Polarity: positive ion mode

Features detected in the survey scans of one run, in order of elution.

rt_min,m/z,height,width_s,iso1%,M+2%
4.65,425.071,2.3e1,4,-,-
4.66,468.229,6.4e1,3,-,-
4.66,691.133,5.5e1,3,-,-
4.66,520.194,4.9e1,3,-,-
4.66,685.153,4.3e1,3,43,-
4.67,757.194,7.6e1,5,-,-
4.68,787.191,4.3e1,6,-,-
4.69,501.033,4.1e1,4,-,-
4.69,328.082,2.0e1,3,-,-
4.70,946.149,8.0e1,4,-,-
4.70,546.037,5.6e1,3,-,-
4.70,1392.248,3.0e1,3,-,-
4.70,931.182,2.6e1,4,-,-
4.73,255.202,2.3e1,4,-,-
4.73,465.122,1.9e1,3,-,-
4.74,641.178,3.0e1,3,-,-
4.74,597.190,2.5e1,5,-,-
4.74,831.212,6.0e1,2,-,-
4.75,656.165,3.7e1,4,-,-
4.76,596.163,5.3e1,4,-,-
4.76,344.251,3.0e1,3,-,-
4.77,596.155,5.5e1,12,-,-
4.77,699.067,2.8e1,4,-,-
4.77,177.051,2.1e1,5,-,-
4.78,130.964,5.0e1,18,-,-
4.78,115.966,1.8e1,5,-,-
4.79,535.139,2.9e1,6,-,-
4.80,141.954,3.0e1,6,-,-
4.81,625.159,3.9e1,6,-,-
4.82,207.064,8.0e1,3,-,-
4.82,128.948,4.6e1,14,-,-
4.82,758.338,1.6e1,3,-,-
4.83,394.192,2.5e1,3,-,-
4.85,854.113,4.6e1,3,-,-
4.85,815.199,2.9e1,5,-,-
4.85,417.172,1.9e1,5,-,-
4.85,851.249,5.0e1,3,-,-
4.85,991.204,3.4e1,2,-,-
4.85,195.056,3.1e1,4,-,-
4.85,856.127,2.2e1,4,-,-
4.85,833.215,1.9e1,4,-,-
4.86,1007.166,4.6e1,3,-,-
4.86,678.067,2.3e1,4,-,-
4.87,177.053,7.8e1,4,-,-
4.87,495.133,4.5e1,3,-,-
4.87,515.083,3.1e1,4,-,-
4.87,357.091,2.8e1,4,-,-
4.88,794.169,5.0e1,4,-,-
4.88,797.638,2.0e1,4,-,-
4.88,211.131,1.5e1,4,-,-
4.89,825.114,8.6e1,3,-,-
4.89,770.199,3.8e1,4,-,-
4.89,777.253,1.6e1,3,-,-
4.90,625.182,3.7e1,5,-,-
4.90,649.080,2.3e1,4,-,-
4.91,408.203,8.0e1,3,-,-
4.91,596.166,5.9e1,4,-,-
4.91,186.958,3.3e1,6,-,-
4.92,362.234,4.0e1,3,-,-
4.93,457.149,1.6e1,4,-,-
4.94,717.188,5.6e1,3,-,-
4.95,389.132,5.5e1,4,-,-
4.96,581.146,7.5e1,3,-,-
4.96,568.162,4.4e1,4,-,-
4.96,514.138,2.4e1,5,-,-
4.96,110.014,1.5e1,10,-,-
4.97,355.112,7.6e1,3,-,-
4.97,495.127,4.8e1,4,-,-
4.97,219.060,1.8e1,3,-,-
4.99,182.187,5.8e1,4,-,-
4.99,113.962,5.4e1,25,-,-
5.00,186.954,3.5e1,3,-,-
5.00,624.269,2.6e1,6,-,-
5.01,112.014,1.9e1,5,-,-
5.01,648.079,1.7e1,4,-,-
5.02,189.087,8.7e1,4,-,-
5.03,364.217,7.4e1,4,-,-
5.03,570.299,4.0e1,3,-,-
5.03,851.243,3.9e1,3,-,-
5.04,331.075,5.6e1,3,-,-
5.04,701.167,4.3e1,2,-,-
5.04,565.134,3.4e1,6,-,-
5.04,209.148,3.2e1,4,-,-
5.04,193.084,2.2e1,3,-,-
5.04,111.985,2.0e1,5,-,-
5.05,594.261,3.4e1,7,-,-
5.05,551.162,1.9e1,5,-,-
5.07,113.963,4.9e1,6,-,-
5.09,207.061,5.2e1,4,-,-
5.12,786.213,3.7e1,4,-,-
5.12,552.249,4.4e1,6,-,-
5.12,141.958,3.5e1,18,-,-
5.13,725.144,8.6e1,3,37,-
5.13,520.123,1.5e1,2,-,-
5.14,191.139,5.2e1,5,-,-
5.15,393.185,4.6e1,3,-,-
5.15,803.198,3.0e1,4,-,-
5.16,113.964,4.9e1,12,-,-
5.18,655.173,7.0e1,5,-,-
5.18,111.981,1.5e1,6,-,-
